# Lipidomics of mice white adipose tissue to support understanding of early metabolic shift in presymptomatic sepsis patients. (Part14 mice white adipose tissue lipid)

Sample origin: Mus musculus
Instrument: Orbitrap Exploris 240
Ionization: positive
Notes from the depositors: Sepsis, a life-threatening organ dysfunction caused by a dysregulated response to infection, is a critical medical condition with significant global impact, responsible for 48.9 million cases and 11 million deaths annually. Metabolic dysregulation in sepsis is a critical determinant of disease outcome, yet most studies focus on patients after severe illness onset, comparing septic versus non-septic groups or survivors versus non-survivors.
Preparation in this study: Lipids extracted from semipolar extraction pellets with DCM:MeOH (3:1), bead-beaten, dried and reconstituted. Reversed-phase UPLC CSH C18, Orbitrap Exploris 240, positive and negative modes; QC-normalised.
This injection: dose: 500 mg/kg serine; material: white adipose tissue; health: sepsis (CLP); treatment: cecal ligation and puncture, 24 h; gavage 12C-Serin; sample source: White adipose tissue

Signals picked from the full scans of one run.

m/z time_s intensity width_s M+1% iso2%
221.170 33 2.6e6 2 - -
241.215 33 2.4e6 3 - -
521.335 33 1.7e6 3 37 37
768.537 33 2.5e6 3 50 -
362.759 33 1.8e6 3 36 -
256.851 33 1.6e6 2 60 -
219.712 33 1.2e6 3 - -
441.333 33 1.0e6 3 29 -
235.185 33 7.4e5 3 - -
469.364 33 6.7e5 3 35 -
265.196 33 6.0e5 3 - -
406.786 33 5.4e5 3 - -
529.385 33 4.9e5 2 - -
315.204 33 4.8e5 3 - -
367.332 33 4.1e5 3 - -
241.204 33 3.1e5 3 - -
225.233 33 2.9e5 3 - -
258.170 33 2.3e5 3 - -
302.196 34 2.7e6 3 18 -
239.248 34 9.8e5 3 - -
629.401 34 6.4e5 3 - -
564.359 34 3.7e5 2 - -
608.385 34 3.4e5 3 - -
652.412 34 2.2e5 3 - -
283.175 35 2.9e6 3 - -
388.254 35 6.6e5 2 - -
432.280 35 6.1e5 3 - -
476.307 35 5.4e5 2 - -
456.793 35 5.0e5 3 - -
520.333 35 4.8e5 3 - -
239.149 35 2.8e6 2 - -
344.207 42 1.8e6 3 - -
473.071 43 2.2e6 3 - -
228.196 43 1.9e6 3 - -
583.377 43 1.2e6 3 - -
268.999 44 1.8e6 4 - -
274.057 44 7.5e5 3 - -
477.380 44 1.6e6 3 - -
640.392 44 1.1e6 3 44 -
272.061 44 9.3e5 3 - -
299.062 44 8.5e5 5 - -
446.253 45 2.0e6 4 - -
516.332 45 1.9e6 3 32 -
219.095 45 1.5e6 3 - -
724.966 45 1.2e6 6 - -
297.133 45 8.0e5 3 - -
458.235 45 7.4e5 3 - -
473.264 46 1.7e6 3 - -
514.297 46 1.6e6 5 - -
325.026 46 1.5e6 3 - -
309.243 46 1.3e6 3 - -
900.357 46 7.0e5 3 - -
441.208 46 6.6e5 3 - -
540.363 46 4.3e5 7 - -
996.600 46 1.1e6 7 - -
472.290 46 1.0e6 3 - -
585.338 46 6.2e5 3 - -
312.040 47 6.3e5 2 - -
228.268 48 7.8e5 3 - -
530.311 48 6.7e5 4 - -
387.193 48 5.7e5 3 - -
269.175 48 3.3e5 3 - -
343.133 48 3.5e5 3 - -
725.969 48 2.4e5 4 - -
429.227 48 2.1e5 3 - -
578.374 49 4.6e5 10 - -
540.029 49 3.4e5 5 - -
214.918 49 3.0e5 38 - -
390.219 50 2.0e6 3 20 -
355.070 50 1.5e6 5 33 23
219.187 50 3.3e5 3 - -
471.185 50 2.4e5 2 - -
413.073 50 2.2e5 3 - -
288.290 50 9.9e5 6 18 -
214.253 50 4.2e5 3 - -
295.227 50 3.4e5 4 - -
373.081 50 2.5e5 7 - -
755.469 50 2.1e5 4 49 -
472.306 52 4.3e5 4 29 -
209.096 52 3.5e5 4 - -
288.253 52 3.3e5 3 - -
253.180 52 3.2e5 4 - -
452.322 52 8.4e5 3 21 18
309.242 52 6.6e5 3 20 -
344.280 52 6.1e5 3 20 -
372.311 52 5.0e5 3 - -
533.285 52 4.4e5 4 24 -
329.153 52 3.9e5 3 - -
307.032 52 3.4e5 3 - -
470.290 53 2.2e6 3 28 -
567.364 53 1.0e6 3 31 -
397.201 53 6.9e5 3 - -
748.542 53 5.2e5 5 39 12
414.227 53 4.8e5 3 - -
304.300 53 4.1e5 5 17 -
460.197 53 3.5e5 3 22 -
400.342 53 2.6e5 4 - -
792.567 53 2.5e5 5 61 -
353.049 53 2.1e5 3 - -
297.082 54 1.6e6 4 - -
331.217 54 1.4e6 4 25 -
299.062 54 1.3e6 4 - -
225.043 54 8.3e5 4 - -
224.063 54 6.3e5 3 9 -
225.060 54 5.3e5 3 - -
337.075 54 5.1e5 3 22 -
640.895 54 4.5e5 8 - -
578.039 54 4.2e5 10 - -
281.051 54 3.8e5 3 - -
298.082 54 3.6e5 3 - -
299.078 54 3.0e5 3 - -
867.057 54 2.9e5 9 - -
300.061 54 2.6e5 6 - -
399.045 54 2.5e5 3 - -
339.152 54 2.4e5 5 24 36
227.022 54 2.3e5 5 - -
506.267 54 2.2e6 3 29 27
266.150 54 1.8e6 3 15 -
433.178 54 1.8e6 3 31 27
210.087 54 1.7e6 3 - -
704.516 54 6.5e5 5 36 12
450.204 54 4.3e5 3 30 31
478.236 54 4.1e5 3 29 33
251.128 54 3.3e5 3 - -
430.259 54 3.0e5 3 - -
427.265 54 2.2e5 5 53 -
660.489 55 9.2e5 5 37 8
255.159 55 5.5e5 3 14 -
297.206 55 3.8e5 3 - -
760.463 55 2.2e5 7 52 -
478.322 56 1.3e6 4 34 8
616.463 56 9.3e5 6 30 8
240.105 56 2.2e5 8 - -
572.437 56 9.8e5 7 29 7
350.173 56 3.4e5 3 - -
528.411 58 9.5e5 8 32 -
484.384 58 1.0e6 9 25 4
360.274 59 1.1e6 5 19 -
302.305 59 6.5e5 4 19 -
388.306 59 6.3e5 7 28 -
806.584 59 3.6e5 5 47 -
404.300 59 2.3e5 4 - -
365.230 59 2.2e5 7 - -
762.557 60 5.1e5 5 44 13
426.277 60 2.3e5 5 - -
376.270 60 2.3e5 4 - -
718.531 60 7.0e5 5 42 10
503.114 60 3.0e5 5 27 -
291.232 61 8.9e5 5 23 -
442.295 61 5.2e5 3 26 -
568.340 61 4.9e5 5 41 -
365.209 61 4.6e5 5 24 -
386.327 61 3.9e5 5 26 -
400.342 61 3.8e5 5 25 -
369.206 61 2.3e5 3 - -
309.242 62 1.9e6 5 18 -
372.311 62 1.6e6 5 22 -
349.235 62 1.6e6 5 18 9
674.505 62 8.3e5 5 42 11
850.542 62 6.9e5 7 47 16
344.280 62 5.4e5 5 23 -
227.164 62 4.7e5 4 - -
425.775 62 3.7e5 7 - -
285.161 62 3.6e5 3 - -
229.099 62 2.9e5 3 - -
409.292 62 2.3e5 5 - -
404.337 62 2.2e5 5 26 -
293.211 62 1.8e6 5 20 -
325.237 62 1.5e6 5 21 -
347.219 62 1.2e6 4 22 -
630.479 62 9.9e5 5 37 8
370.295 62 8.2e5 4 21 -
307.227 62 7.3e5 4 21 -
363.193 62 3.5e5 5 - -
301.140 62 2.7e5 3 - -
279.232 62 2.6e5 6 20 -
521.657 62 2.6e5 4 - -
384.311 62 2.4e5 6 28 -
313.237 62 2.2e5 3 - -
277.216 63 1.2e6 8 17 -
596.335 63 6.0e5 4 29 -
432.368 63 3.7e5 5 - -
355.203 63 3.1e5 4 - -
265.216 63 2.4e5 4 - -
355.284 63 1.1e6 3 20 -
586.452 63 9.9e5 5 38 -
544.340 63 9.2e5 4 33 -
398.326 63 8.3e5 8 27 -
298.274 63 4.4e5 8 - -
781.982 63 4.3e5 6 75 -
526.293 63 4.2e5 3 - -
446.384 63 2.7e5 4 - -
542.426 65 1.1e6 4 29 -
440.358 65 1.0e6 5 33 -
226.042 65 9.8e5 3 - -
494.324 65 7.4e5 4 26 -
227.040 65 6.4e5 3 - -
448.185 65 5.3e5 4 - -
283.031 65 5.2e5 3 - -
228.268 65 3.0e5 4 - -
249.059 65 2.5e5 3 - -
375.096 65 2.5e5 3 - -
209.012 65 2.5e5 3 - -
455.101 65 2.3e5 3 - -
520.340 65 2.3e6 7 32 -
202.078 65 1.9e6 5 14 -
227.022 65 1.9e6 4 - -
248.059 65 1.4e6 4 - -
282.051 65 1.2e6 4 - -
554.288 65 1.2e6 3 34 -
498.400 65 1.1e6 5 27 -
396.332 65 1.1e6 4 26 -
572.335 65 1.0e6 4 32 -
207.032 65 1.0e6 4 - -
283.047 65 9.1e5 4 - -
406.138 65 7.5e5 3 28 17
420.154 65 6.8e5 3 26 -
250.038 65 6.7e5 3 - -
322.078 65 5.6e5 4 35 -
341.109 65 5.3e5 4 - -
295.227 65 4.9e5 7 29 -
203.086 65 4.6e5 5 - -
549.045 65 4.3e5 3 30 -
229.001 65 4.2e5 3 - -
302.058 65 4.0e5 4 - -
478.177 65 3.4e5 3 - -
369.200 65 3.2e5 2 - -
393.106 65 3.0e5 4 - -
371.363 65 2.8e5 5 - -
228.022 65 2.7e5 3 - -
672.433 65 2.7e5 6 94 -
473.064 65 2.7e5 3 - -
282.905 65 2.7e5 37 - -
505.078 65 2.3e5 5 - -
502.293 66 6.7e5 3 30 -
233.190 66 5.7e5 3 - -
448.342 66 3.8e5 4 41 -
379.306 66 3.3e5 4 - -
335.279 67 1.2e6 3 17 -
620.358 67 7.5e5 3 41 -
564.296 67 6.3e5 3 31 -
352.306 67 3.4e5 4 - -
776.573 67 3.1e5 5 37 -
408.368 67 2.9e5 6 - -
592.327 67 2.4e5 3 - -
547.269 67 2.2e5 3 - -
454.374 67 9.2e5 5 28 -
316.321 67 3.8e5 8 - -
424.342 68 1.0e6 3 27 -
251.143 68 4.7e5 4 19 -
732.547 68 3.4e5 5 41 -
553.335 68 2.7e5 3 - -
678.479 68 2.6e5 4 - -
291.232 69 1.1e6 3 21 -
410.348 69 7.1e5 5 19 11
291.253 69 6.3e5 4 18 -
548.379 69 3.6e5 3 - -
688.521 69 3.1e5 6 50 -
530.288 69 1.5e6 4 30 5
307.227 70 1.2e6 7 22 -
349.295 70 4.3e5 5 19 -
275.201 70 3.9e5 4 - -
644.495 70 3.6e5 6 36 -
219.174 70 2.6e5 4 - -
329.209 70 2.6e5 4 22 -
634.452 70 2.3e5 4 41 -
418.353 71 5.7e5 5 29 -
395.277 71 3.1e5 6 22 -
373.295 71 2.5e5 6 - -
590.427 71 2.4e5 5 33 -
366.321 71 2.2e5 5 20 -
283.227 71 2.1e5 5 18 -
600.468 71 4.0e5 6 35 -
570.356 72 2.4e5 4 38 -
305.269 72 2.3e5 5 16 -
556.442 73 4.0e5 7 35 -
546.400 73 3.1e5 5 30 -
398.326 73 6.1e5 4 25 -
325.237 73 4.1e5 3 23 -
347.219 73 3.5e5 3 20 -
342.264 73 3.5e5 3 - -
502.374 74 4.8e5 4 28 -
521.118 75 3.1e5 5 47 28
356.389 75 2.3e5 4 30 -
598.350 75 2.1e5 4 37 -
458.348 76 8.7e5 4 26 -
414.321 77 1.3e6 5 25 3
397.295 77 5.7e5 4 24 -
470.385 77 4.3e5 4 35 -
518.385 77 2.5e5 4 37 -
732.547 77 2.4e5 4 47 -
442.353 77 2.4e5 3 30 -
284.331 78 4.3e5 4 23 -
424.363 78 3.4e5 9 26 -
417.336 79 5.4e5 3 29 -
398.326 79 4.9e5 4 30 -
688.521 79 3.6e5 4 39 -
370.295 79 2.2e6 4 25 -
333.240 79 1.1e6 5 22 -
227.128 79 7.5e5 5 14 -
353.269 79 3.5e5 4 20 -
548.386 79 2.2e5 4 39 -
298.347 80 8.1e5 4 22 -
261.221 80 4.0e5 5 19 -
644.495 80 3.9e5 5 33 -
261.146 80 2.4e5 3 - -
349.214 80 2.2e5 4 - -
400.342 81 2.1e6 4 25 -
291.232 81 6.1e5 5 19 -
326.269 81 3.4e5 5 - -
349.235 81 3.2e5 4 - -
393.204 81 2.8e5 4 23 -
365.209 81 2.8e5 4 25 -
528.391 81 2.3e5 4 - -
390.207 81 2.1e5 4 - -
331.224 81 2.5e6 5 21 -
692.583 81 8.5e5 5 48 9
641.475 81 7.6e5 3 42 14
377.230 81 7.4e5 5 20 -
347.198 81 5.9e5 5 24 -
664.551 81 3.3e5 3 47 -
447.099 81 2.9e5 3 42 -
657.447 81 2.3e5 3 58 -
600.468 82 5.8e5 4 28 -
482.136 82 2.5e5 3 40 -
317.247 83 4.2e5 4 22 -
354.300 83 1.3e6 5 23 -
556.442 83 6.7e5 5 - -
368.316 83 5.8e5 5 31 -
494.137 83 4.6e5 3 - -
286.310 83 2.4e5 3 - -
449.079 84 2.0e6 3 42 26
382.332 84 1.4e6 6 24 -
431.068 84 1.4e6 4 38 24
466.105 84 5.8e5 2 - -
526.431 84 4.9e5 17 - -
471.061 84 4.5e5 2 - -
487.034 84 3.5e5 2 - -
251.047 84 2.1e5 3 - -
426.358 85 2.7e6 4 33 -
270.315 85 1.3e6 4 - -
528.393 86 1.5e6 5 - -
227.040 86 1.2e6 4 - -
512.416 86 1.0e6 5 - -
462.147 86 1.0e6 3 - -
241.074 86 9.4e5 5 - -
454.292 86 8.0e5 5 - -
359.028 86 4.8e5 5 - -
248.059 86 2.7e6 5 - -
449.115 86 2.2e6 3 - -
494.173 86 2.1e6 5 46 24
207.033 86 2.1e6 4 - -
203.086 86 1.9e6 3 - -
283.048 86 1.8e6 4 - -
322.078 86 1.5e6 3 - -
375.095 86 1.4e6 4 - -
283.030 86 1.2e6 4 - -
226.042 86 1.1e6 4 - -
229.001 86 1.0e6 4 - -
250.038 86 9.9e5 5 - -
623.063 86 8.1e5 3 - -
570.458 86 7.4e5 4 - -
516.042 86 7.1e5 4 - -
639.038 86 6.7e5 3 - -
227.451 86 6.1e5 5 - -
489.127 86 6.0e5 4 - -
267.000 86 5.5e5 3 - -
249.058 86 5.0e5 3 - -
209.011 86 5.0e5 3 - -
553.197 86 4.5e5 5 - -
285.009 86 3.4e5 5 - -
389.397 86 2.9e5 12 - -
531.274 87 2.8e6 4 48 -
256.300 87 2.7e6 3 - -
548.300 87 1.5e6 5 36 -
468.389 87 1.3e6 3 - -
341.108 87 1.1e6 5 - -
552.195 87 4.9e5 5 - -
399.310 88 6.1e5 3 - -
424.363 89 8.6e5 3 26 -
487.352 90 1.4e6 4 24 -
480.309 90 9.8e5 5 31 -
482.405 90 5.9e5 18 25 -
378.316 90 3.0e5 3 - -
508.303 90 2.3e5 3 - -
295.263 91 2.9e5 3 - -
324.290 92 1.0e6 3 23 -
363.310 92 7.1e5 4 18 -
431.068 92 6.5e5 5 37 20
686.574 92 4.9e5 3 50 -
380.337 92 4.8e5 4 20 -
387.205 92 4.2e5 4 21 -
368.352 92 2.3e5 3 - -
540.124 92 2.3e6 4 42 33
505.087 92 9.5e5 4 43 31
568.155 92 6.7e5 3 47 34
561.053 92 3.0e5 3 40 35
480.343 92 2.6e5 4 - -
545.079 92 2.1e5 3 - -
438.379 93 5.3e5 14 27 -
